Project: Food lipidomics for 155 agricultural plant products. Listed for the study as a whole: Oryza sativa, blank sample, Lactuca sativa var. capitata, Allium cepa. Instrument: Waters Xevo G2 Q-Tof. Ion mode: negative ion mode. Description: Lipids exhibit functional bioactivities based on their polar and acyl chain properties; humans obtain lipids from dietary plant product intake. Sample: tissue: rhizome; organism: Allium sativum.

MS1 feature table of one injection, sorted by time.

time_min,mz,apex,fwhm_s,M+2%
11.87,221.845,1.9e2,6,-
11.87,100.934,4.4e2,4,-
11.88,107.025,1.5e2,2,-
11.89,197.808,3.9e2,3,-
11.89,106.041,2.6e2,3,-
11.89,288.755,2.4e2,1,-
11.90,182.838,1.8e2,2,-
11.90,142.881,3.6e2,3,-
11.91,286.760,2.3e2,2,-
11.92,243.898,3.3e2,1,-
11.92,324.712,1.7e2,2,-
11.93,146.965,4.8e2,4,-
11.93,162.894,1.2e2,1,-
11.93,231.931,1.2e2,4,-
11.93,318.719,2.6e2,4,-
11.93,119.948,1.6e2,1,-
11.93,135.060,1.6e2,2,-
11.93,432.623,1.4e2,3,-
11.94,139.006,1.5e2,1,-
11.94,219.840,1.3e2,2,-
11.95,199.806,1.7e2,2,-
11.95,148.049,1.4e2,1,-
11.95,136.048,2.8e2,1,-
11.95,187.938,1.8e2,2,-
11.95,107.027,1.1e2,2,-
11.96,182.839,1.4e2,2,-
11.96,245.893,1.1e2,2,-
11.96,322.715,3.7e2,3,-
11.96,119.946,1.8e2,3,-
11.96,315.834,1.1e2,2,-
11.97,197.807,3.4e2,1,-
11.98,195.810,2.8e2,4,-
11.99,243.902,2.8e2,2,-
12.00,121.039,1.8e2,2,-
12.00,158.976,3.8e2,3,-
12.00,187.935,1.8e2,2,-
12.00,182.833,2.5e2,3,-
12.01,195.817,2.3e2,3,-
12.01,146.963,2.2e2,1,-
12.01,139.006,1.3e2,2,-
12.01,134.039,1.3e2,3,-
12.02,695.472,4.2e2,3,-
12.02,201.958,1.4e2,2,-
12.02,485.289,1.6e2,3,-
12.02,255.822,1.2e2,2,-
12.03,169.875,1.0e2,2,-
12.03,144.883,4.2e2,3,-
12.03,216.882,2.0e2,2,-
12.03,158.975,3.9e2,2,-
12.03,221.839,1.8e2,2,-
12.04,696.473,2.2e2,1,-
12.04,160.891,1.7e2,2,-
12.04,119.951,1.4e2,2,-
12.04,197.808,2.7e2,5,-
12.05,100.933,4.5e2,1,-
12.05,137.033,1.3e2,1,-
12.05,377.271,1.0e2,1,-
12.06,299.202,4.6e2,1,-
12.06,195.813,2.1e2,1,-
12.07,142.886,2.5e2,2,-
12.08,187.861,1.2e2,1,-
12.08,142.879,2.6e2,3,-
12.08,158.973,3.0e2,2,-
12.08,219.838,2.2e2,2,-
12.09,119.946,1.8e2,3,-
12.09,137.028,1.1e2,2,-
12.09,320.719,4.9e2,4,-
12.09,124.047,2.2e2,2,-
12.10,195.810,2.3e2,1,-
12.10,322.714,2.6e2,2,-
12.10,221.846,2.0e2,2,-
12.10,182.836,1.6e2,2,-
12.11,695.472,1.9e2,2,-
12.12,430.628,1.8e2,2,-
12.12,318.716,1.3e2,3,-
12.12,201.961,1.2e2,2,-
12.12,106.043,1.2e2,2,-
12.12,243.898,2.1e2,2,-
12.13,107.025,1.6e2,1,-
12.13,240.869,2.6e2,1,-
12.13,195.810,2.5e2,2,-
12.15,671.462,3.4e2,2,-
12.15,110.032,1.3e2,1,-
12.16,288.749,1.4e2,1,-
12.16,231.931,1.4e2,4,-
12.17,121.030,2.8e2,2,-
12.17,320.722,3.1e2,1,-
12.18,195.815,3.3e2,5,-
12.18,142.874,3.0e2,1,-
12.19,148.051,1.2e2,2,-
12.19,288.754,1.9e2,3,-
12.20,219.841,2.1e2,2,-
12.20,134.042,1.0e2,2,-
12.21,187.938,2.8e2,2,-
12.21,191.858,1.2e2,3,-
12.22,261.894,1.1e2,3,-
12.22,344.189,2.0e2,3,-
12.23,257.817,2.5e2,2,-
12.23,121.039,1.3e2,2,-
12.23,123.054,4.6e2,2,-
12.23,219.849,2.9e2,2,-
12.24,109.037,3.2e2,3,-
12.24,144.883,2.8e2,4,-
12.26,300.210,1.8e2,2,-
12.26,201.951,1.0e2,3,-
12.27,160.891,9.9e1,2,-
12.27,195.813,2.8e2,2,-
12.28,219.850,2.0e2,4,-
12.29,696.467,1.1e2,3,-
12.29,133.038,9.9e1,3,-
12.30,197.809,2.7e2,3,-
12.30,138.019,1.2e2,2,-
12.30,695.469,5.0e2,2,-
12.30,221.845,3.3e2,2,-
12.30,199.804,2.0e2,3,-
12.31,127.049,1.4e2,3,-
12.31,324.713,1.7e2,2,-
12.31,119.947,1.2e2,2,-
12.31,182.836,1.9e2,2,-
12.32,139.006,2.9e2,3,-
12.32,243.899,3.8e2,2,-
12.32,137.035,1.7e2,4,-
12.33,197.805,4.8e2,2,-
12.34,195.810,3.8e2,5,-
12.34,320.715,3.5e2,2,-
12.34,158.975,3.2e2,4,-
12.34,231.939,1.1e2,3,-
12.35,106.040,2.6e2,2,-
12.35,322.717,4.6e2,5,-
12.36,181.939,2.0e2,2,-
12.36,288.750,4.1e2,4,-
12.36,142.879,2.5e2,2,-
12.36,255.823,2.0e2,2,-
12.36,231.932,1.1e2,1,-
12.37,100.934,4.4e2,4,-
12.37,695.461,3.4e2,3,-
12.37,320.723,2.7e2,2,-
12.37,204.941,1.7e2,2,-
12.38,123.057,3.0e2,2,-
12.38,100.931,2.9e2,3,-
12.39,324.713,2.2e2,2,-
12.39,221.842,3.3e2,2,-
12.39,219.844,2.8e2,4,-
12.39,199.804,1.8e2,3,-
12.39,671.470,3.3e2,2,-
12.39,136.055,1.4e2,3,-
12.39,226.901,1.1e2,2,-
12.39,201.949,1.0e2,2,-
12.40,318.714,1.6e2,1,-
12.40,157.933,1.3e2,4,-
12.41,320.717,3.8e2,3,-
12.41,672.476,2.0e2,2,-
12.41,144.881,4.9e2,4,-
12.42,100.934,3.2e2,1,-
12.42,318.721,3.1e2,1,-
12.43,109.042,4.5e2,3,-
12.43,322.716,3.3e2,3,-
12.43,219.848,2.8e2,4,-
12.43,197.805,3.8e2,2,-
12.43,195.810,3.6e2,4,-
12.44,180.856,2.0e2,2,-
12.44,187.945,3.1e2,3,-
12.44,245.949,1.5e2,1,-
12.45,139.004,2.2e2,2,-
12.45,299.201,4.4e2,6,-
12.45,199.805,3.7e2,2,-
12.45,197.814,3.0e2,2,-
12.45,146.880,1.2e2,2,-
12.46,432.626,1.4e2,2,-
12.46,257.818,1.1e2,2,-
12.47,695.452,1.9e2,2,-
12.47,124.051,1.7e2,1,-
12.47,219.845,4.1e2,2,-
12.48,121.040,2.5e2,1,-
12.48,221.841,2.3e2,2,-
12.49,216.875,3.2e2,2,-
12.49,318.716,1.3e2,4,-
12.50,159.976,1.4e2,1,-
12.50,195.808,3.7e2,4,-
12.51,157.932,1.3e2,1,-
12.51,320.717,3.8e2,2,-
12.51,197.809,3.4e2,4,-
12.51,672.466,2.2e2,4,-
12.52,320.721,4.2e2,1,-
12.52,144.882,3.8e2,6,-
12.52,255.820,1.2e2,1,-
12.53,671.468,2.4e2,2,-
12.53,136.045,1.8e2,1,-
12.53,219.844,4.4e2,2,-
12.53,286.755,2.9e2,2,-
12.54,357.890,2.1e2,2,-
12.54,322.714,3.6e2,4,-
12.54,142.881,2.4e2,2,-
12.55,109.038,4.9e2,4,-
12.55,318.725,1.8e2,2,-
12.55,144.878,3.6e2,3,-
12.56,199.804,1.3e2,1,-
12.57,123.060,4.9e2,3,-
12.57,324.721,2.3e2,2,-
12.57,162.841,1.2e2,2,-
